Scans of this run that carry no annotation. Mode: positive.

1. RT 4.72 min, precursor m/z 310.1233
'57.0703','3';
'69.0703','3';
'81.0700','3';
'84.9597','5';
'91.0540','4';
'93.0693','3';
'95.0856','4';
'97.0646','3';
'100.0215','100';
'107.0855','4';
'111.0802','3';
'116.0161','18';
'118.0320','97';
'119.0352','3';
'133.1008','3';
'166.9560','22';
'197.9981','55';
'254.0605','5';
'269.0812','3';
'273.1821','3';
'287.0936','4';
'291.1953','4'

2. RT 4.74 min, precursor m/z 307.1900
'81.0698','2';
'84.0443','4';
'95.0491','3';
'95.0857','2';
'107.0854','2';
'112.8881','2';
'121.0284','4';
'121.1008','2';
'130.0498','4';
'284.1508','3';
'288.2318','3';
'289.1795','3';
'307.1879','100'

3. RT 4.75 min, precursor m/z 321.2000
'81.0698','2';
'105.0694','2';
'228.2339','2';
'258.2713','2';
'290.2100','4';
'304.2262','4';
'321.2020','100'

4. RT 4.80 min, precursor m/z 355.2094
'218.8683','17';
'258.8622','13';
'260.8583','4';
'267.0934','3';
'276.7196','3';
'276.8719','4';
'308.8994','20';
'331.9140','6';
'355.2085','100'

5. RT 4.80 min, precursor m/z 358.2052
'56.9653','7';
'86.8901','3';
'99.9012','3';
'209.2173','3';
'240.2324','4';
'317.1786','84';
'318.1810','5';
'335.1885','100';
'336.1909','11';
'349.2085','3';
'353.2001','6';
'358.2035','34'

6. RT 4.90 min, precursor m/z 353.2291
'95.0854','10';
'107.0855','5';
'114.9742','5';
'265.1766','19';
'306.9048','6';
'353.2273','100'

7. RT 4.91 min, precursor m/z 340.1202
'81.0699','5';
'93.0698','3';
'111.9857','3';
'204.9347','4';
'223.2645','3';
'225.0584','4';
'243.0676','41';
'269.0840','22';
'276.9578','3';
'281.0827','24';
'292.1000','4';
'299.0933','71';
'300.0961','5';
'317.1043','100';
'318.1071','6';
'322.1092','8';
'327.7144','3';
'331.1178','5';
'335.1154','4';
'340.1200','38'

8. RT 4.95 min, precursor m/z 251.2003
'57.0703','24';
'67.0545','30';
'71.0859','17';
'81.0700','43';
'85.0649','18';
'93.0697','33';
'95.0854','58';
'97.0650','21';
'99.0803','22';
'107.0857','22';
'109.1010','38';
'119.0852','23';
'121.1013','31';
'133.1013','22';
'135.1168','25';
'137.0963','23';
'155.1066','16';
'175.1482','15';
'215.1789','22';
'219.1497','19';
'233.1906','31';
'251.1985','100'

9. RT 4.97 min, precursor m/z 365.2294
'126.0525','21';
'134.9131','4';
'166.1105','4';
'188.9174','4';
'235.0698','4';
'240.2331','7';
'262.2142','19';
'265.9473','3';
'273.7968','3';
'307.2394','4';
'307.2704','28';
'337.2161','4';
'345.0677','4';
'365.2302','100'

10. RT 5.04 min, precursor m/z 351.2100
'56.9655','2';
'59.0493','2';
'72.9368','2';
'81.0699','3';
'93.0695','2';
'95.0852','2';
'116.0703','4';
'236.2372','11';
'263.1598','5';
'269.1415','26';
'287.1197','5';
'287.1518','58';
'288.1563','3';
'289.2131','3';
'305.1291','2';
'305.1622','13';
'310.1666','17';
'318.1703','3';
'330.2509','2';
'331.8284','2';
'333.2041','7';
'351.2141','100'

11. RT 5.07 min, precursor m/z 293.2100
'67.0544','9';
'81.0701','20';
'84.9597','15';
'85.0647','10';
'93.0698','12';
'95.0491','57';
'95.0854','15';
'99.0439','11';
'105.0697','11';
'107.0854','11';
'109.0648','26';
'119.0854','11';
'121.1007','8';
'123.0803','9';
'131.0852','8';
'133.1010','8';
'145.1009','8';
'147.1165','8';
'161.1328','8';
'260.1647','10';
'275.2004','22';
'293.2090','100'

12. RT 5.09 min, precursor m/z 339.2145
'57.0703','3';
'61.9743','3';
'84.9597','5';
'93.0700','4';
'95.0859','4';
'121.1012','5';
'135.0806','4';
'274.9389','4';
'281.2083','5';
'339.2137','100'

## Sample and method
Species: Mus musculus
Acquired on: Q Exactive
Sample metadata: treatment: sleep deprivation; extract: methanol-water (4:1); strain: C57BL/6N; method: C18 reverse phase, positive mode, Q Exactive; material: serum
Project: ONR Primary - plasma
Tags: sleep, GNPS, plasma, metabolomics
Accession: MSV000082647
